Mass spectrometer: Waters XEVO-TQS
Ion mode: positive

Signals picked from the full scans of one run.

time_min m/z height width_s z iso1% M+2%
5.92 344.234 2.7e7 7 - - -
5.92 344.298 2.6e7 7 - - -
5.92 344.363 2.5e7 6 - - -
5.92 344.106 2.4e7 6 - - -
5.92 344.170 2.3e7 7 - - -
5.92 344.042 2.3e7 6 - - -
5.92 343.978 2.3e7 6 - - -
5.92 344.427 2.1e7 7 - - -
5.92 343.850 2.1e7 6 - - -
5.92 343.914 2.1e7 6 - - -
5.92 343.786 2.0e7 6 - - -
5.92 344.491 1.9e7 6 - - -
5.92 344.555 1.6e7 6 - - -
5.92 327.074 1.4e7 6 - - -
5.92 327.330 1.3e7 6 - - -
5.92 344.619 1.3e7 6 - - -
5.92 327.202 1.3e7 6 - - -
5.92 327.138 1.2e7 6 - - -
5.92 326.946 1.1e7 6 - - -
5.92 327.394 1.1e7 6 - - -
5.92 326.754 1.1e7 6 - - -
5.92 327.010 1.0e7 8 - - -
5.92 327.266 1.0e7 6 - - -
5.92 326.882 9.8e6 6 - - -
5.92 349.101 9.4e6 7 - - -
5.92 327.522 9.1e6 6 - - -
5.92 349.165 8.9e6 6 - - -
5.92 326.818 8.7e6 6 - - -
5.92 349.229 8.6e6 6 - - -
5.92 327.458 8.5e6 6 - - -
5.92 344.683 8.4e6 6 - - -
5.92 348.973 8.2e6 6 - - -
5.92 348.717 8.2e6 5 - - -
5.92 349.037 8.0e6 6 - - -
5.92 349.357 7.8e6 7 - - -
5.92 349.293 7.6e6 6 - - -
5.92 187.927 7.1e6 25 - - -
5.92 327.586 6.8e6 6 - - -
5.92 188.119 6.5e6 28 - - -
5.92 348.845 6.4e6 9 - - -
5.92 349.421 6.4e6 7 - - -
5.93 187.991 8.1e6 21 - - -
5.93 188.375 6.4e6 26 - - -
5.95 188.055 7.8e6 22 - - -
5.97 188.247 7.3e6 29 - - -
5.97 128.242 6.4e6 243 - - -
5.98 128.050 6.2e6 187 - - -
6.10 199.070 6.7e6 243 - - -
6.20 388.351 3.5e7 5 - - -
6.20 388.223 3.5e7 5 - - -
6.20 388.095 3.3e7 5 - - -
6.20 388.159 3.1e7 5 - - -
6.20 388.415 3.1e7 6 - - -
6.20 388.287 3.1e7 5 - - -
6.20 387.903 3.0e7 5 - - -
6.20 387.839 2.8e7 5 - - -
6.20 387.967 2.8e7 5 - - -
6.20 387.775 2.7e7 5 - - -
6.20 388.031 2.6e7 6 - - -
6.20 388.479 2.5e7 6 - - -
6.20 388.543 2.3e7 5 - - -
6.20 388.607 1.9e7 5 - - -
6.20 387.711 1.7e7 5 - - -
6.20 388.735 1.1e7 5 - - -
6.20 370.935 9.5e6 5 - - -
6.20 371.127 7.6e6 7 - - -
6.20 371.319 7.3e6 7 - - -
6.20 371.255 7.0e6 4 - - -
6.20 392.961 6.8e6 5 - - -
6.20 388.927 6.8e6 5 - - -
6.20 388.991 6.7e6 4 - - -
6.20 389.055 6.6e6 5 - - -
6.20 389.375 6.6e6 5 - - -
6.20 387.647 6.5e6 7 - - -
6.20 393.281 6.5e6 7 - - -
6.20 393.217 6.3e6 9 - - -
6.20 371.063 6.3e6 7 - - -
6.20 392.833 6.1e6 5 - - -
6.22 388.671 1.2e7 6 - - -
6.22 370.999 1.0e7 5 - - -
6.22 371.383 9.3e6 5 - - -
6.22 388.799 8.8e6 6 - - -
6.22 371.191 7.5e6 5 - - -
6.22 370.871 6.8e6 4 - - -
6.22 389.439 6.2e6 9 - - -
6.22 180.435 6.0e6 14 - - -
6.27 128.114 7.0e6 34 - - -
6.30 178.321 8.8e6 23 - - -
6.30 178.257 8.1e6 24 - - -
6.32 178.193 8.1e6 25 - - -
6.33 178.001 1.0e7 20 - - -
6.37 178.129 8.6e6 20 - - -
6.38 177.937 1.1e7 18 - - -
6.38 177.809 9.1e6 19 - - -
6.38 177.873 8.3e6 28 - - -
6.38 177.681 6.4e6 27 - - -
6.40 178.065 8.6e6 26 - - -
6.42 178.386 7.3e6 26 - - -
6.42 124.912 6.4e6 25 - - -
6.43 177.745 6.9e6 23 - - -
6.45 432.338 3.5e7 5 - - -
6.45 432.146 3.4e7 6 - - -
6.45 432.274 3.4e7 5 - - -
6.45 431.954 3.0e7 5 - - -
6.45 432.594 2.2e7 5 - - -
6.45 431.762 2.1e7 6 - - -
6.45 432.658 2.0e7 6 - - -
6.45 432.722 1.4e7 6 - - -
6.45 432.786 1.1e7 5 - - -
6.45 432.850 9.2e6 4 - - -
6.45 433.235 8.1e6 4 - - -
6.45 433.491 7.3e6 4 - - -
6.45 433.171 7.0e6 4 - - -
6.45 432.914 6.9e6 5 - - -
6.45 433.299 6.8e6 4 - - -
6.47 432.466 3.2e7 6 - - -
6.47 432.402 3.2e7 6 - - -
6.47 432.210 3.2e7 5 - - -
6.47 432.082 3.0e7 6 - - -
6.47 432.018 2.8e7 6 - - -
6.47 431.890 2.8e7 5 - - -
6.47 432.530 2.6e7 5 - - -
6.47 431.826 2.4e7 6 - - -
6.47 432.978 8.4e6 5 - - -
6.47 433.363 8.2e6 4 - - -
6.47 431.698 8.1e6 5 - - -
6.47 433.107 8.0e6 5 - - -
6.47 433.043 7.1e6 4 - - -
6.47 433.427 7.0e6 6 - - -
6.47 433.619 6.2e6 4 - - -
6.52 125.040 6.9e6 28 - - -
6.53 128.947 8.8e6 18 - - -
6.53 127.858 7.0e6 36 - - -
6.53 128.626 7.0e6 18 - - -
6.53 125.104 6.6e6 26 - - -
6.53 124.784 6.3e6 31 - - -
6.55 129.011 9.3e6 21 - - -
6.55 129.203 7.8e6 24 - - -
6.55 128.178 7.0e6 77 - - -
6.55 128.690 6.8e6 25 - - -
6.55 128.755 6.1e6 28 - - -
6.57 129.331 6.8e6 19 - - -
6.57 128.819 6.4e6 26 - - -
6.58 128.883 7.9e6 28 - - -
6.58 129.267 7.7e6 22 - - -
6.60 129.139 8.7e6 20 - - -
6.60 129.395 6.6e6 16 - - -
6.62 129.075 7.7e6 26 - - -
6.63 226.734 3.9e7 15 - - -
6.63 227.950 9.5e6 14 - - -
6.63 228.206 8.8e6 14 - - -
6.65 226.670 3.0e7 13 - - -
6.67 227.246 6.6e7 13 - - -
6.67 226.990 6.0e7 13 - - -
6.67 226.926 5.6e7 15 - - -
6.67 227.438 5.2e7 13 - - -
6.67 226.862 5.2e7 13 - - -
6.67 227.502 4.2e7 13 - - -
6.67 227.566 2.9e7 13 - - -
6.67 226.606 1.6e7 10 - - -
6.67 228.014 9.3e6 16 - - -
6.67 477.413 7.9e6 5 - - -
6.68 227.182 6.2e7 15 - - -
6.68 227.310 5.8e7 14 - - -
6.68 227.118 5.7e7 14 - - -
6.68 227.054 5.6e7 14 - - -
6.68 227.374 5.4e7 13 - - -
6.68 226.798 4.3e7 15 - - -
6.68 476.260 3.2e7 5 - - -
6.68 476.196 3.0e7 5 - - -
6.68 476.325 2.9e7 5 - - -
6.68 476.004 2.9e7 5 - - -
6.68 476.453 2.9e7 5 - - -
6.68 476.068 2.8e7 5 - - -
6.68 476.132 2.6e7 5 - - -
6.68 476.389 2.5e7 5 - - -
6.68 476.581 2.3e7 5 - - -
6.68 475.940 2.2e7 5 - - -
6.68 475.812 2.2e7 5 - - -
6.68 476.517 2.2e7 5 - - -
6.68 476.645 2.0e7 5 - - -
6.68 475.876 2.0e7 5 - - -
6.68 476.709 1.6e7 5 - - -
6.68 475.748 1.2e7 6 - - -
6.68 476.837 1.2e7 5 - - -
6.68 476.773 1.1e7 6 - - -
6.68 228.399 9.3e6 13 - - -
6.68 228.270 9.2e6 15 - - -
6.68 228.335 8.9e6 14 - - -
6.68 477.285 8.8e6 4 - - -
6.68 477.221 8.1e6 5 - - -
6.68 476.901 8.0e6 5 - - -
6.68 477.029 7.3e6 4 - - -
6.68 477.541 6.9e6 4 - - -
6.68 477.477 6.8e6 7 - - -
6.68 477.157 6.6e6 7 - - -
6.68 477.093 6.5e6 4 - - -
6.68 228.527 6.5e6 16 - - -
6.68 285.133 6.2e6 14 - - -
6.70 227.630 1.6e7 14 - - -
6.70 228.142 1.1e7 12 - - -
6.70 227.694 1.0e7 16 - - -
6.70 228.078 9.1e6 16 - - -
6.70 227.822 8.5e6 14 - - -
6.70 227.886 7.7e6 15 - - -
6.70 477.349 6.6e6 5 - - -
6.70 285.197 6.2e6 14 - - -
6.72 227.758 8.9e6 13 - - -
6.72 228.463 6.2e6 13 - - -
6.77 127.794 7.1e6 106 - - -
6.77 560.197 6.4e6 4 - - -
6.78 560.389 6.7e6 4 - - -
6.78 560.261 6.0e6 4 - - -
6.85 172.942 6.8e6 18 - - -
6.88 520.374 2.6e7 5 - - -
6.88 520.438 2.5e7 5 - - -
6.88 520.118 2.4e7 5 - - -
6.88 520.246 2.3e7 5 - - -
6.88 519.990 2.3e7 5 - - -
6.88 520.310 2.2e7 5 - - -
6.88 520.182 2.2e7 5 - - -
6.88 520.054 2.1e7 5 - - -
6.88 520.502 2.1e7 5 - - -
6.88 519.926 2.1e7 5 - - -
6.88 520.566 1.8e7 5 - - -
6.88 519.862 1.8e7 5 - - -
6.88 519.798 1.5e7 5 - - -
6.88 520.694 1.3e7 5 - - -
6.88 520.822 1.2e7 5 - - -
6.88 521.206 9.1e6 3 - - -
6.88 520.950 9.0e6 4 - - -
6.88 520.886 8.9e6 5 - - -
6.88 521.014 7.7e6 6 - - -
6.88 521.142 7.2e6 4 - - -
6.88 521.270 7.2e6 4 - - -
6.88 521.078 6.9e6 5 - - -
6.88 521.334 6.6e6 6 - - -
6.90 520.630 2.0e7 5 - - -
6.90 520.758 1.2e7 5 - - -
6.90 166.923 6.0e6 139 - - -
7.03 401.989 7.7e6 4 - - -
7.03 402.181 6.8e6 5 - - -
7.03 402.373 6.3e6 4 - - -
7.07 564.295 2.6e7 4 - - -
7.07 564.359 2.6e7 5 - - -
7.07 564.103 2.5e7 4 - - -
7.07 564.231 2.5e7 5 - - -
7.07 564.423 2.3e7 5 - - -
7.07 564.167 2.2e7 5 - - -
7.07 564.551 2.1e7 5 - - -
7.07 564.487 2.1e7 5 - - -
7.07 564.615 2.1e7 4 - - -
7.07 563.974 2.0e7 5 - - -
7.07 564.039 2.0e7 5 - - -
7.07 563.910 1.7e7 4 - - -
7.07 563.846 1.6e7 4 - - -
7.07 564.679 1.3e7 5 - - -
7.07 564.807 1.2e7 4 - - -
7.07 564.743 1.2e7 5 - - -
7.07 564.871 1.1e7 3 - - -
7.07 563.782 1.0e7 4 - - -
7.07 564.935 1.0e7 5 - - -
7.07 564.999 9.9e6 3 - - -
7.07 565.063 9.2e6 4 - - -
7.07 565.127 9.2e6 4 - - -
7.07 565.255 8.6e6 3 - - -
7.07 565.447 8.1e6 3 - - -
7.07 565.511 6.7e6 4 - - -
7.07 565.191 6.5e6 4 - - -
7.08 565.319 6.8e6 4 - - -
7.12 648.421 1.0e7 5 - - -
7.12 648.549 8.3e6 4 - - -
7.12 648.293 7.3e6 5 - - -
7.12 648.037 6.5e6 4 - - -
7.13 648.164 7.6e6 5 - - -
7.13 648.357 6.4e6 5 - - -
7.13 647.908 6.0e6 4 - - -
7.22 198.750 6.4e6 9 - - -
7.24 608.343 1.8e7 5 - - -
7.24 608.407 1.7e7 6 - - -
7.24 608.279 1.7e7 5 - - -
7.24 608.471 1.7e7 5 - - -
7.24 608.151 1.6e7 5 - - -
7.24 608.022 1.5e7 5 - - -
7.24 608.214 1.5e7 5 - - -
7.24 608.087 1.4e7 5 - - -
7.24 608.535 1.4e7 5 - - -
7.24 608.599 1.3e7 7 - - -
7.24 607.894 1.1e7 5 - - -
7.24 608.663 1.0e7 5 - - -
7.24 608.727 1.0e7 5 - - -
7.24 608.919 9.6e6 5 - - -
7.24 607.830 9.5e6 6 - - -
7.24 608.791 8.5e6 5 - - -
7.24 609.111 8.5e6 6 - - -
7.24 609.431 7.7e6 5 - - -
7.24 609.047 7.1e6 5 - - -
7.24 609.175 7.1e6 6 - - -
7.24 609.367 6.7e6 8 - - -
7.24 609.239 6.6e6 7 - - -
7.24 609.495 6.4e6 6 - - -
7.25 607.958 1.6e7 5 - - -
7.25 608.983 9.9e6 8 - - -
7.25 608.855 8.1e6 5 - - -
7.27 446.232 9.8e6 7 - - -
7.27 446.168 9.3e6 5 - - -
7.27 446.296 9.3e6 6 - - -
7.27 446.360 9.1e6 4 - - -
7.27 446.040 9.1e6 5 - - -
7.27 446.424 8.2e6 6 - - -
7.27 446.104 7.9e6 6 - - -
7.27 445.976 7.9e6 5 - - -
7.27 445.912 7.1e6 4 - - -
7.27 445.848 7.1e6 5 - - -
7.27 446.488 6.8e6 5 - - -
7.27 446.552 6.2e6 6 - - -
7.29 692.019 7.4e6 4 - - -
7.29 692.211 7.2e6 5 - - -
7.29 692.596 6.7e6 7 - - -
7.29 692.339 6.6e6 6 - - -
7.29 692.276 6.5e6 7 - - -
7.29 692.532 6.2e6 7 - - -
7.29 692.083 6.1e6 5 - - -
7.29 692.147 6.1e6 5 - - -
7.39 652.326 1.5e7 5 - - -
7.39 652.198 1.4e7 5 - - -
7.39 652.134 1.3e7 5 - - -
7.39 652.454 1.3e7 5 - - -
7.39 652.390 1.3e7 5 - - -
7.39 652.262 1.2e7 6 - - -
7.39 652.006 1.1e7 5 - - -
7.39 652.518 1.1e7 5 - - -
7.39 652.582 1.1e7 5 - - -
7.39 652.070 1.1e7 5 - - -
7.39 652.646 1.0e7 5 - - -
7.39 652.774 1.0e7 5 - - -
7.39 652.710 1.0e7 5 - - -
7.39 651.942 9.6e6 5 - - -
7.39 651.878 7.2e6 5 - - -
7.39 652.902 6.1e6 4 - - -
7.44 736.450 7.1e6 8 - - -
7.47 490.090 1.1e7 5 - - -
7.47 490.154 1.1e7 5 - - -
7.47 490.410 1.1e7 5 - - -
7.47 490.282 1.1e7 5 - - -
7.47 490.026 1.0e7 5 - - -
7.47 490.218 9.9e6 6 - - -
7.47 490.346 9.9e6 4 - - -
7.47 490.538 9.0e6 5 - - -
7.47 490.602 8.4e6 5 - - -
7.47 489.898 8.1e6 6 - - -
7.47 489.834 7.8e6 4 - - -
7.47 490.474 7.8e6 5 - - -
7.47 490.730 7.3e6 6 - - -
7.47 490.666 7.3e6 5 - - -
7.47 489.962 6.9e6 5 - - -
7.50 173.070 7.1e6 64 - - -
7.52 139.321 8.2e6 20 - - -
7.52 695.925 7.5e6 4 - - -
7.54 696.245 1.4e7 4 - - -
7.54 696.181 1.3e7 4 - - -
7.54 696.373 1.3e7 4 - - -
7.54 696.053 1.2e7 4 - - -
7.54 696.309 1.2e7 5 - - -
7.54 696.437 1.1e7 5 - - -
7.54 696.501 1.1e7 4 - - -
7.54 696.565 1.1e7 4 - - -
7.54 696.117 1.0e7 4 - - -
7.54 696.629 9.9e6 4 - - -
7.54 695.989 9.7e6 5 - - -
7.54 139.001 9.3e6 23 - - -
7.54 139.193 9.0e6 25 - - -
7.54 138.873 9.0e6 23 - - -
7.54 696.757 8.6e6 4 - - -
7.54 138.617 8.0e6 19 - - -
7.54 696.693 7.9e6 6 - - -
7.54 696.821 6.7e6 4 - - -
7.54 697.013 6.7e6 4 - - -
7.54 696.885 6.0e6 5 - - -
7.59 139.257 9.7e6 15 - - -
7.59 138.745 8.4e6 30 - - -
7.59 138.681 8.4e6 24 - - -
7.60 138.937 1.1e7 15 - - -
7.62 139.065 9.2e6 25 - - -
7.65 534.203 1.4e7 5 - - -
7.65 534.395 1.2e7 5 - - -
7.65 534.331 1.2e7 5 - - -
7.65 534.267 1.2e7 5 - - -
7.65 534.075 1.2e7 5 - - -
7.65 534.459 1.1e7 5 - - -
7.65 534.139 1.1e7 5 - - -
7.65 534.523 1.0e7 5 - - -
7.65 533.947 9.9e6 6 - - -
7.65 533.883 9.7e6 4 - - -
7.65 534.011 9.3e6 4 - - -
7.65 534.587 9.0e6 5 - - -
7.65 740.291 8.2e6 4 - - -
7.65 533.819 6.6e6 4 - - -
7.65 740.611 6.5e6 4 - - -
7.65 534.780 6.4e6 5 - - -
